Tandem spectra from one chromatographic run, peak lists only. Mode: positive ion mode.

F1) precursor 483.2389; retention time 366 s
{95.0783, 0.073} {97.0943, 0.042} {98.9772, 0.087} {121.0921, 0.051} {135.1079, 0.052} {155.0002, 0.130} {163.1391, 0.037} {173.0096, 0.058} {219.1954, 0.045} {237.2046, 0.051} {247.0421, 0.036} {299.2357, 0.056} {311.2373, 1.000} {312.2384, 0.181}

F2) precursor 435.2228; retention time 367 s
{90.0473, 0.045} {95.0854, 0.056} {98.9742, 0.079} {109.0943, 0.080} {123.1097, 0.070} {136.9954, 0.084} {138.0433, 0.061} {155.0017, 0.121} {268.2468, 0.278} {299.2388, 1.000} {300.2433, 0.062} {320.0499, 0.046} {338.2467, 0.057} {379.2201, 0.054}

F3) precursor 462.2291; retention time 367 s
{95.0788, 0.027} {120.9578, 0.075} {176.9810, 0.052} {194.9910, 0.181} {299.2390, 0.567} {300.2419, 0.080} {301.2441, 0.028} {339.2290, 0.071} {401.1797, 0.185} {402.1862, 0.028} {419.1908, 1.000} {420.1930, 0.263} {435.1505, 0.029} {462.2273, 0.073}

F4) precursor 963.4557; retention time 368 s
{176.9824, 0.052} {194.9913, 0.120} {299.2386, 0.092} {300.2422, 0.029} {339.2286, 0.021} {475.2125, 0.023} {493.2213, 1.000} {494.2250, 0.317} {495.2268, 0.032}

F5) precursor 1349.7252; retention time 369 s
{299.2395, 0.218} {300.2419, 0.047} {379.1990, 0.022} {422.2394, 0.143} {423.2422, 0.035} {440.2498, 1.000} {441.2519, 0.197} {442.2542, 0.031}

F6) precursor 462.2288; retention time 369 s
{120.9584, 0.111} {136.9198, 0.030} {176.9813, 0.052} {194.9900, 0.211} {299.2388, 0.522} {300.2422, 0.100} {308.9219, 0.040} {339.2266, 0.086} {401.1797, 0.141} {419.1899, 1.000} {420.1928, 0.200} {421.1938, 0.039} {435.1528, 0.028} {462.2271, 0.067}

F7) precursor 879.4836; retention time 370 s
{155.0006, 0.027} {155.0594, 0.024} {216.0473, 0.056} {268.2434, 0.081} {299.2375, 1.000} {300.2395, 0.192} {301.2422, 0.024} {379.1966, 0.089} {422.2364, 0.243} {423.2389, 0.058} {440.2452, 0.820} {441.2482, 0.192} {442.2501, 0.041}

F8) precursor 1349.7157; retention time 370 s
{299.2367, 0.267} {300.2397, 0.050} {379.1974, 0.024} {422.2363, 0.156} {423.2399, 0.036} {440.2462, 1.000} {441.2484, 0.217} {442.2512, 0.042} {879.4845, 0.022}

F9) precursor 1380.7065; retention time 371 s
{268.2457, 0.025} {299.2367, 0.373} {300.2401, 0.076} {379.1979, 0.040} {422.2355, 0.177} {423.2387, 0.047} {440.2455, 1.000} {441.2491, 0.251} {442.2507, 0.042}

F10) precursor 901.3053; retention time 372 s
{281.0796, 0.080} {299.2375, 0.074} {367.1118, 0.082} {419.1868, 0.074} {453.1414, 0.091} {462.2267, 0.156} {471.1492, 0.064} {539.1710, 0.083} {557.1809, 0.044} {625.2003, 0.083} {643.2108, 0.045} {711.2354, 0.064} {797.2664, 0.069} {901.3049, 1.000}

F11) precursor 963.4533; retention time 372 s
{176.9808, 0.032} {194.9904, 0.108} {299.2371, 0.057} {401.1789, 0.027} {475.2101, 0.024} {493.2207, 1.000} {494.2223, 0.241} {495.2254, 0.033}

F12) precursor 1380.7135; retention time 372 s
{216.0475, 0.026} {268.2446, 0.025} {299.2379, 0.415} {300.2415, 0.089} {379.1968, 0.042} {422.2372, 0.214} {423.2404, 0.061} {440.2468, 1.000} {441.2513, 0.221} {442.2495, 0.033} {454.2575, 0.024}

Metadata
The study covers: Staphylococcus aureus, Staphylococcus haemolyticus, Acinetobacter pittii, Pantoea conspicua
Mass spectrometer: maXis
Study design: Bacterial isolates from the International Space Station were extracted with 50% methanol and profiled by C18 LC-MS/MS in positive mode. The study pairs metabolomic data with metagenomes of each isolate. Runs include isolate samples, solvent and resuspension buffer blanks.
Extract: 50% methanol
Material: bacterial isolate extract
Method: C18 reversed phase, positive mode, maXis Impact
Project: Metabolome vs Metagenome Project
